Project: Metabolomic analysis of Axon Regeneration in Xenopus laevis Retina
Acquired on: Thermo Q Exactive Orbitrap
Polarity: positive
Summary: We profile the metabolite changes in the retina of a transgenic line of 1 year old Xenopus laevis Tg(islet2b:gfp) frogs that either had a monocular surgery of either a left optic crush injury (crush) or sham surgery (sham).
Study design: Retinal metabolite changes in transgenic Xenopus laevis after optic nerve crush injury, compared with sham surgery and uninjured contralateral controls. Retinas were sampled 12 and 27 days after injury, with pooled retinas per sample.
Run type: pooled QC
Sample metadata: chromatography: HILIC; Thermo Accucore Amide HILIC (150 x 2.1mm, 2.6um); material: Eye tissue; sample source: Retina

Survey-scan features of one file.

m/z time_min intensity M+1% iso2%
360.3627 1.27 3.8e6 25 -
349.1835 1.27 3.8e6 16 -
430.2437 1.27 3.6e6 21 -
212.1495 1.27 3.4e6 8 -
331.2094 1.27 3.3e6 14 -
102.0920 1.27 3.3e6 - -
393.2860 1.27 3.3e6 20 -
299.1215 1.27 3.2e6 15 -
429.3729 1.27 3.2e6 27 -
337.1466 1.27 3.1e6 21 -
146.9806 1.27 3.0e6 - -
127.1234 1.27 3.0e6 - -
123.0557 1.27 2.9e6 - -
173.1076 1.27 2.9e6 - -
219.0954 1.27 2.9e6 - -
146.1179 1.27 2.8e6 - -
228.2689 1.27 2.8e6 - -
300.2018 1.27 2.7e6 - -
86.0972 1.27 2.7e6 - -
421.3173 1.27 2.5e6 22 -
239.1492 1.27 2.5e6 - -
139.1232 1.27 2.4e6 - -
141.1389 1.27 2.4e6 - -
220.0800 1.27 2.4e6 - -
460.2692 1.27 2.3e6 27 -
277.1053 1.27 2.2e6 - -
123.0795 1.27 2.2e6 - -
277.0782 1.27 2.0e6 - -
393.2096 1.27 2.0e6 17 -
95.0610 1.27 1.9e6 - -
443.3346 1.27 1.9e6 - -
240.1807 1.27 1.9e6 - -
415.2119 1.27 1.8e6 - -
346.3106 1.27 1.8e6 24 -
376.2596 1.27 1.8e6 - -
233.0790 1.27 1.7e6 - -
182.1907 1.27 1.7e6 - -
365.1575 1.27 1.6e6 14 -
321.1313 1.27 1.6e6 - -
167.1546 1.27 1.6e6 - -
437.1938 1.27 1.6e6 - -
371.0925 1.27 1.6e6 21 -
399.2508 1.27 1.5e6 22 -
164.0405 1.27 1.5e6 - -
387.0873 1.27 1.5e6 26 -
453.1676 1.27 1.5e6 24 -
415.3032 1.27 1.5e6 22 -
493.3138 1.27 1.5e6 24 -
74.0971 1.34 7.5e6 - -
104.1073 1.37 2.6e6 - -
105.0426 1.44 6.7e6 - -
284.3307 1.49 7.5e7 21 2
279.0929 1.49 2.2e7 20 2
74.0971 1.49 1.2e7 4 -
205.0792 1.49 1.2e7 11 -
83.0609 1.49 1.1e7 4 -
332.3306 1.49 8.4e6 25 3
304.2994 1.49 8.4e6 - -
256.2995 1.49 6.5e6 17 2
133.0760 1.49 5.4e6 8 -
298.3100 1.49 5.2e6 21 -
263.0885 1.49 4.9e6 19 -
261.1305 1.49 4.8e6 11 -
324.1507 1.49 4.6e6 22 2
305.1566 1.49 4.4e6 12 -
198.0976 1.49 4.0e6 - -
300.2012 1.49 3.9e6 12 -
256.1751 1.49 3.5e6 11 -
217.1044 1.49 3.4e6 10 -
104.1073 1.49 3.2e6 - -
273.1668 1.49 2.7e6 12 -
344.2274 1.49 2.7e6 14 -
300.3257 1.49 2.5e6 21 -
349.1827 1.49 2.2e6 15 -
277.1137 1.49 2.0e6 18 -
388.2534 1.49 1.8e6 22 -
352.1819 1.49 1.8e6 22 -
212.1490 1.49 1.7e6 - -
342.1013 1.49 1.7e6 22 -
113.1076 1.49 1.6e6 - -
81.0453 1.49 1.6e6 - -
318.2918 1.49 1.5e6 18 32
301.0748 1.49 1.5e6 - -
83.0609 1.58 2.8e6 - -
279.0930 1.69 1.7e7 - -
74.0971 1.69 1.0e7 - -
83.0609 1.69 8.4e6 - -
285.3340 1.69 8.1e6 - -
205.0792 1.69 5.5e6 12 4
304.2994 1.69 4.3e6 22 -
332.3306 1.69 4.2e6 - -
256.2995 1.69 3.5e6 - -
298.3100 1.69 2.6e6 - -
263.0886 1.69 2.2e6 - -
133.0760 1.69 2.1e6 8 -
180.0588 1.69 1.9e6 8 4
300.2013 1.69 1.9e6 12 -
261.1305 1.69 1.8e6 11 -
273.1668 1.69 1.7e6 - -
305.1566 1.69 1.6e6 13 -
256.1751 1.69 1.6e6 10 -
344.2274 1.69 1.6e6 15 -
198.0976 1.69 1.5e6 6 -
105.0426 1.70 6.9e6 4 -
79.9903 1.70 1.6e6 - -
83.0609 1.76 6.7e6 - -
83.0609 1.83 1.3e7 4 -
104.1073 1.84 5.3e6 5 -
79.9903 1.84 3.0e6 - -
333.3340 1.84 1.6e6 15 -
86.0970 1.84 1.6e6 - -
87.0922 1.84 1.5e6 - -
83.0609 1.91 1.7e7 - -
83.0609 1.93 5.0e7 - -
74.0971 1.93 4.6e7 4 -
105.0426 1.93 2.8e7 4 -
104.1073 1.93 1.2e7 6 -
79.9903 1.93 6.2e6 - -
261.1305 1.93 4.8e6 - -
86.0970 1.93 3.4e6 - -
282.3151 1.93 2.3e6 - -
102.0553 1.93 1.9e6 - -
180.0588 1.95 2.5e6 - -
212.1490 1.95 2.3e6 - -
353.1852 1.95 2.2e6 - -
277.0773 1.95 1.5e6 - -
83.0609 1.97 7.9e7 - -
81.0453 1.97 1.1e7 - -
95.0608 1.97 9.0e6 - -
123.0792 1.97 8.8e6 7 -
82.0531 1.97 2.4e6 7 23
284.3307 2.00 2.5e8 20 2
279.0929 2.00 6.0e7 19 -
83.0609 2.00 4.6e7 - -
105.0426 2.00 4.4e7 4 -
74.0970 2.00 4.2e7 - -
332.3306 2.00 2.8e7 23 -
304.2994 2.00 2.6e7 23 2
256.2995 2.00 2.0e7 18 -
324.1507 2.00 1.9e7 21 -
298.3100 2.00 1.7e7 19 -
316.2114 2.00 1.4e7 - -
273.1668 2.00 1.4e7 13 -
104.1073 2.00 1.4e7 - -
352.1819 2.00 1.1e7 - -
205.0792 2.00 1.1e7 - -
263.0885 2.00 1.0e7 17 6
300.3256 2.00 8.5e6 22 -
79.9903 2.00 8.1e6 - -
261.1305 2.00 8.1e6 12 -
217.1045 2.00 7.8e6 8 -
305.1566 2.00 7.4e6 13 -
87.0922 2.00 7.2e6 7 -
353.1448 2.00 6.8e6 33 -
300.2013 2.00 6.1e6 - -
344.2274 2.00 5.6e6 15 -
331.2086 2.00 5.4e6 18 -
318.2917 2.00 5.3e6 20 38
282.3151 2.00 5.1e6 18 22
360.3619 2.00 5.0e6 29 -
342.1013 2.00 4.9e6 20 -
113.1075 2.00 4.8e6 6 -
256.1751 2.00 4.7e6 9 -
277.1137 2.00 4.4e6 22 -
349.1828 2.00 4.3e6 20 -
388.2535 2.00 4.2e6 - -
86.0970 2.00 4.0e6 - -
102.0917 2.00 3.7e6 - -
133.0760 2.00 3.6e6 9 -
432.2798 2.00 3.3e6 - -
557.1787 2.00 3.3e6 33 12
268.2114 2.00 3.1e6 17 -
393.2089 2.00 3.1e6 15 -
125.1074 2.00 3.0e6 - -
346.3100 2.00 2.8e6 23 -
251.1849 2.00 2.8e6 - -
532.3837 2.00 2.6e6 39 -
308.2427 2.00 2.4e6 - -
476.3059 2.00 2.3e6 - -
576.4098 2.00 2.3e6 48 -
493.3130 2.00 2.3e6 22 -
365.1567 2.00 2.3e6 16 -
301.0748 2.00 2.2e6 - -
337.1458 2.00 2.2e6 23 -
488.3575 2.00 2.1e6 31 -
610.3710 2.00 2.1e6 42 30
409.1829 2.00 2.1e6 - -
233.2010 2.00 2.1e6 14 -
566.3446 2.00 2.1e6 34 36
387.0866 2.00 2.0e6 24 -
228.2684 2.00 2.0e6 24 -
522.3187 2.00 1.9e6 - -
520.3321 2.00 1.9e6 27 -
277.1045 2.00 1.9e6 - -
483.1647 2.00 1.9e6 35 -
313.1980 2.00 1.9e6 - -
127.1230 2.00 1.8e6 - -
314.3049 2.00 1.8e6 27 -
371.0918 2.00 1.8e6 - -
620.4358 2.00 1.8e6 33 -
449.2868 2.00 1.8e6 23 -
321.1305 2.00 1.7e6 - -
437.2351 2.00 1.7e6 - -
144.9820 2.00 1.7e6 - -
326.2532 2.00 1.6e6 23 -
495.0899 2.00 1.6e6 44 -
312.2891 2.00 1.6e6 - -
421.3166 2.00 1.6e6 21 -
537.3390 2.00 1.6e6 32 -
141.1385 2.00 1.5e6 - -
318.2787 2.00 1.5e6 27 -
278.0668 2.00 1.5e6 39 -
654.3968 2.00 1.5e6 34 28
139.1229 2.00 1.5e6 - -
74.0970 2.09 1.1e7 - -
83.0609 2.11 5.8e7 - -
82.0531 2.11 2.2e6 - -
205.0791 2.12 9.4e6 - -
298.3099 2.12 8.0e6 20 -
81.0453 2.12 6.1e6 - -
300.3255 2.12 5.0e6 17 -
263.0885 2.12 4.6e6 20 -
273.1667 2.12 4.5e6 13 -
353.1447 2.12 3.0e6 - -
261.1304 2.12 3.0e6 - -
217.1044 2.12 2.8e6 - -
133.0760 2.12 2.8e6 - -
125.1073 2.12 2.8e6 - -
305.3027 2.12 2.7e6 9 -
317.2146 2.12 2.4e6 - -
353.1852 2.12 2.4e6 - -
305.1565 2.12 2.4e6 - -
104.1073 2.12 2.2e6 - -
342.1012 2.12 2.1e6 24 -
277.1136 2.12 2.1e6 16 -
113.1075 2.12 2.0e6 - -
282.3150 2.12 1.9e6 15 -
198.0975 2.12 1.8e6 - -
337.1457 2.12 1.6e6 23 -
331.2085 2.12 1.6e6 - -
83.0609 2.14 4.5e7 - -
83.0608 2.19 4.2e7 - -
83.0609 2.21 4.1e7 - -
83.0609 2.25 4.1e7 - -
83.0609 2.37 6.2e7 - -
81.0453 2.37 7.1e6 - -
82.0531 2.37 2.6e6 5 18
284.3307 2.38 1.1e8 20 2
279.0929 2.38 4.4e7 20 2
332.3306 2.38 4.3e7 24 3
74.0970 2.38 3.0e7 5 -
324.1507 2.38 1.4e7 23 2
304.2994 2.38 1.3e7 22 2
337.2400 2.38 1.3e7 10 -
360.3618 2.38 1.2e7 27 4
352.1819 2.38 1.1e7 21 4
256.2995 2.38 8.9e6 17 -
298.3100 2.38 8.3e6 21 2
95.0608 2.38 6.3e6 - -
300.3257 2.38 5.3e6 18 -
273.1669 2.38 5.0e6 12 -
263.0886 2.38 4.4e6 20 5
205.0792 2.38 4.3e6 12 -
105.0426 2.38 4.3e6 - -
300.2013 2.38 2.8e6 12 -
282.3152 2.38 2.8e6 16 12
217.1045 2.38 2.8e6 8 -
318.2917 2.38 2.7e6 20 28
353.1448 2.38 2.7e6 29 -
344.2274 2.38 2.5e6 12 -
251.1849 2.38 2.3e6 12 -
261.1305 2.38 2.3e6 12 -
305.1566 2.38 2.3e6 15 -
256.1751 2.38 2.2e6 - -
125.1074 2.38 2.0e6 - -
277.1137 2.38 2.0e6 19 -
388.2534 2.38 1.9e6 16 -
342.1014 2.38 1.9e6 17 -
268.2114 2.38 1.8e6 - -
113.1075 2.38 1.8e6 - -
104.1073 2.38 1.7e6 - -
308.2427 2.38 1.7e6 22 -
349.1829 2.38 1.6e6 - -
180.0588 2.38 1.6e6 - -
557.1787 2.38 1.5e6 43 -
296.2427 2.38 1.5e6 12 -
83.0609 2.49 4.3e7 - -
123.0791 2.51 3.8e6 - -
83.0609 2.52 5.4e7 4 -
74.0970 2.52 1.4e7 - -
81.0453 2.52 6.5e6 - -
95.0608 2.52 5.7e6 - -
83.0608 2.56 4.8e7 4 -
105.0426 2.58 3.8e6 - -
83.0609 2.59 4.0e7 - -
304.2993 2.59 7.0e6 23 -
316.2113 2.59 5.7e6 16 -
298.3100 2.59 4.2e6 20 -
256.2994 2.59 4.1e6 - -
300.3256 2.59 2.5e6 21 -
263.0885 2.59 1.9e6 21 4
273.1668 2.59 1.7e6 - -
104.1073 2.59 1.6e6 - -
137.0456 2.63 3.9e6 - -
83.0608 2.66 5.3e7 - -
83.0608 2.70 6.5e7 - -
137.0456 2.72 9.9e6 - -
83.0608 2.73 7.1e7 - -
83.0608 2.77 7.1e7 - -
137.0456 2.77 1.5e7 - -
83.0608 2.79 8.0e7 - -
284.3306 2.79 6.8e7 20 -
279.0928 2.79 2.1e7 - -
74.0970 2.79 2.0e7 - -
304.2992 2.79 7.4e6 21 -
298.3098 2.79 4.7e6 - -
836.5209 2.79 3.8e6 52 -
178.0721 2.79 3.5e6 - -
300.3255 2.79 3.1e6 - -
205.0791 2.79 2.1e6 - -
263.0884 2.79 1.7e6 19 -
83.0608 2.80 9.4e7 - -
137.0456 2.80 2.7e7 5 -
81.0452 2.80 1.3e7 3 1
83.0609 2.84 1.1e8 - -
95.0607 2.84 1.2e7 - -
182.1034 2.84 5.1e6 8 -
154.0721 2.84 4.5e6 - -
838.5375 2.86 2.4e6 54 16
74.0970 2.87 1.6e7 - -
83.0608 2.89 1.1e8 - -
123.0791 2.89 6.5e6 - -
83.0608 2.93 1.0e8 - -
137.0456 2.94 2.1e7 - -
74.0970 2.98 1.8e7 - -
81.0452 2.98 1.6e7 - -
83.0608 3.01 1.2e8 - -
878.5677 3.01 4.0e6 59 -
279.0927 3.03 1.7e7 - -
284.3305 3.05 6.2e7 18 2
256.2993 3.05 5.5e6 17 1
130.1590 3.05 2.1e6 8 -
318.2916 3.05 1.7e6 21 30
83.0609 3.07 1.1e8 - -
74.0970 3.08 1.7e7 - -
95.0607 3.08 1.6e7 6 -
123.0791 3.08 6.8e6 - -
87.0921 3.08 2.8e6 - -
81.0452 3.12 1.6e7 5 1
82.0531 3.12 7.1e6 - -
83.0608 3.14 1.1e8 - -
279.0927 3.14 1.8e7 - -
166.0721 3.14 2.4e6 7 -
348.2097 3.14 2.2e6 21 -
83.0608 3.17 1.2e8 - -
758.5681 3.17 3.6e6 48 -
730.5368 3.17 1.7e6 41 -
81.0452 3.19 1.6e7 - -
114.0663 3.20 2.3e6 5 -
878.5677 3.22 5.2e6 56 -
165.0507 3.22 1.9e6 - -
272.1850 3.22 1.7e6 16 -
95.0607 3.24 1.4e7 - -
83.0608 3.26 1.1e8 - -
804.5524 3.26 3.3e6 - -
832.5837 3.26 2.8e6 55 -
83.0609 3.29 1.1e8 - -
74.0970 3.29 1.3e7 - -
248.2216 3.29 3.3e6 15 -
138.0660 3.31 1.7e6 - -
74.0970 3.33 1.4e7 - -
806.5682 3.33 1.1e7 50 9
834.5996 3.33 6.1e6 58 -
805.5558 3.33 1.7e6 - -
83.0608 3.34 1.1e8 - -
780.5527 3.34 2.3e6 50 -
74.0970 3.36 1.0e7 - -
758.5682 3.38 3.1e6 45 -
760.5840 3.40 9.7e6 45 13
732.5525 3.40 9.0e6 44 7
100.1124 3.43 1.2e7 - -
248.2216 3.48 1.9e6 17 -
83.0608 3.54 1.1e8 - -
81.0452 3.57 1.5e7 - -
279.0927 3.59 9.5e6 - -
83.0608 3.62 1.1e8 - -
100.1124 3.62 1.3e7 - -
496.3388 3.62 9.8e6 25 4
494.3232 3.62 8.5e6 26 -
83.0609 3.66 1.1e8 - -
95.0607 3.66 1.3e7 - -
526.2919 3.68 3.9e7 30 5
329.3155 3.68 3.7e6 20 -
500.2762 3.68 2.7e6 30 4
502.2918 3.68 2.4e6 28 5
141.1384 3.68 2.4e6 8 -
100.1124 3.69 1.5e7 6 -
102.1280 3.69 5.2e6 - -
83.0608 3.71 1.2e8 4 -
81.0452 3.71 1.6e7 - -
